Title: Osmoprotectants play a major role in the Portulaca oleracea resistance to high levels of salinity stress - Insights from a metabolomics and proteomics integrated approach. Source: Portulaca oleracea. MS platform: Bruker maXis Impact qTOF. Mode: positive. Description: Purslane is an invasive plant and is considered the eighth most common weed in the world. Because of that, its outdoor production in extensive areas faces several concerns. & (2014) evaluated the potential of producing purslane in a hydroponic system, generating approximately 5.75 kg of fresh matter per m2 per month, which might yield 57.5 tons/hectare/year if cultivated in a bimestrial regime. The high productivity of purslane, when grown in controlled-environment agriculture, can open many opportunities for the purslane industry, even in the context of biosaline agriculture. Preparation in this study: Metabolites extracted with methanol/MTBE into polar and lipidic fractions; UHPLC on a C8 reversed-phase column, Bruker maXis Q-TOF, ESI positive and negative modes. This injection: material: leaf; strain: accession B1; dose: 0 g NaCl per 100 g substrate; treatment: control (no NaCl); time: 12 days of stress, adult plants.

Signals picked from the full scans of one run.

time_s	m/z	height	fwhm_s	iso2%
619	874.971	8.6e2	13	-
619	809.581	1.0e3	24	-
619	345.137	8.8e2	13	-
619	386.401	8.3e2	3	-
619	797.247	8.3e2	8	-
619	605.508	8.2e2	10	-
620	886.729	1.7e3	15	-
620	913.665	9.9e2	3	-
621	495.834	8.3e2	17	-
621	324.153	1.1e3	99	-
621	378.901	1.0e3	15	-
621	1012.725	9.4e2	2	-
621	438.379	8.6e2	25	-
623	983.705	9.9e2	5	-
623	925.665	8.4e2	15	-
623	905.838	8.0e2	8	-
624	299.259	9.1e2	13	-
624	345.138	8.3e2	9	-
624	432.282	8.3e2	2	-
625	739.204	1.2e3	13	-
625	1052.842	8.3e2	11	-
626	719.857	1.2e3	8	-
626	758.554	9.2e2	5	-
626	952.360	8.1e2	3	-
627	315.157	9.2e2	7	-
627	543.491	8.9e2	6	-
627	605.504	8.4e2	3	-
628	930.851	1.1e3	17	-
628	836.277	1.0e3	3	-
628	777.897	8.3e2	7	-
628	720.527	8.2e2	10	-
629	855.623	1.2e3	11	-
629	868.124	9.8e2	69	-
629	933.014	8.2e2	4	-
629	722.518	1.0e3	17	-
630	386.400	1.0e3	11	-
630	781.060	8.2e2	16	-
630	371.102	9.4e2	7	-
631	925.664	1.3e3	30	-
631	855.957	9.3e2	14	-
631	874.972	1.1e3	2	-
631	397.272	1.0e3	15	-
632	509.850	1.1e3	71	-
632	433.332	8.2e2	8	-
632	308.194	8.2e2	18	-
633	749.623	9.5e2	16	-
633	728.584	9.1e2	17	-
633	955.186	8.9e2	17	-
633	325.201	8.4e2	10	-
633	788.603	1.4e3	15	-
633	720.192	1.2e3	18	-
634	550.630	8.6e2	12	-
634	782.646	1.4e3	14	-
634	809.582	8.5e2	6	-
635	821.585	1.1e3	4	-
635	805.590	1.8e3	17	-
635	789.615	1.6e3	15	-
635	804.579	1.5e3	14	-
635	430.914	1.1e3	21	-
636	784.662	1.4e3	17	-
636	807.596	8.5e2	10	-
637	787.601	1.5e3	15	-
637	739.540	1.2e3	47	-
637	359.316	1.1e3	22	-
637	790.620	1.0e3	10	-
637	339.346	1.5e3	142	-
637	954.686	9.2e2	21	-
638	461.364	1.2e3	96	-
638	806.595	1.1e3	17	-
638	780.557	1.0e3	5	-
638	388.255	9.7e2	11	-
638	297.242	9.4e2	8	-
638	300.931	9.6e2	3	-
639	797.915	9.4e2	8	-
639	785.666	8.8e2	14	-
639	867.623	8.7e2	53	-
639	642.803	8.2e2	15	-
640	345.135	1.4e3	40	-
640	685.626	1.2e3	15	-
640	461.434	1.1e3	8	-
640	751.537	8.9e2	12	-
640	371.103	8.3e2	9	-
641	720.527	9.8e2	8	-
641	700.509	1.0e3	4	-
642	983.707	9.5e2	9	-
642	778.568	8.1e2	9	-
642	897.145	1.2e3	36	-
642	304.900	1.0e3	5	-
642	315.157	8.7e2	13	-
643	489.808	1.7e3	6	-
643	456.479	1.1e3	15	-
644	681.494	9.5e2	8	-
644	720.193	9.3e2	3	-
644	896.643	1.0e3	56	-
644	325.201	1.0e3	5	-
645	809.581	8.6e2	12	-
645	758.222	8.0e2	4	-
646	306.895	1.2e3	40	-
646	368.427	8.0e2	5	-
646	722.516	8.9e2	10	-
